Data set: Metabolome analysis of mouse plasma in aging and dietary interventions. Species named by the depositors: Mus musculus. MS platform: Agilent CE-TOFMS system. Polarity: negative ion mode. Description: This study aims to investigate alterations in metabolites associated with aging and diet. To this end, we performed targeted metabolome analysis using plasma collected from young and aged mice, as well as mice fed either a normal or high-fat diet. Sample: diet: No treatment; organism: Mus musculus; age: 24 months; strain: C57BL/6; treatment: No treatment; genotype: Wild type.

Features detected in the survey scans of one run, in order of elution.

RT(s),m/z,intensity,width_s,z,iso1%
1522,118.882,1.6e3,5,-,-
1522,61.587,1.6e3,3,-,-
1523,60.491,4.1e3,18,-,-
1523,60.509,4.0e3,3,-,-
1523,118.748,1.7e3,5,-,-
1524,61.413,1.9e3,5,-,-
1524,137.043,1.5e3,5,-,-
1524,121.547,1.8e3,4,-,-
1524,118.705,1.7e3,5,-,-
1525,60.184,7.0e3,32,-,-
1525,121.458,1.8e3,5,-,-
1526,59.648,1.4e4,4,-,-
1526,118.927,1.8e3,4,-,-
1526,59.679,1.3e4,5,-,-
1526,121.381,1.8e3,5,-,-
1528,120.830,2.7e3,5,-,-
1528,118.129,1.9e3,9,-,-
1528,92.682,1.6e3,6,-,-
1529,59.923,7.6e3,5,-,-
1529,60.292,5.6e3,5,-,-
1529,121.316,2.0e3,5,-,-
1529,118.349,1.9e3,7,-,-
1530,92.218,4.6e3,7,-,-
1530,92.336,3.3e3,9,-,-
1531,94.996,1.7e3,9,-,-
1531,92.314,3.4e3,5,-,-
1531,118.926,1.7e3,5,-,-
1531,61.619,1.6e3,3,-,-
1532,58.900,4.0e3,6,-,-
1532,124.035,1.5e3,9,-,-
1533,118.704,1.8e3,7,-,-
1533,121.637,1.7e3,5,-,-
1533,59.706,1.2e4,6,-,-
1533,120.204,6.1e3,5,-,-
1533,106.020,1.7e3,7,-,-
1534,60.904,2.6e3,7,-,-
1534,123.989,2.0e3,16,-,-
1534,61.477,1.9e3,5,-,-
1534,61.436,1.9e3,6,-,-
1535,61.290,2.2e3,6,-,-
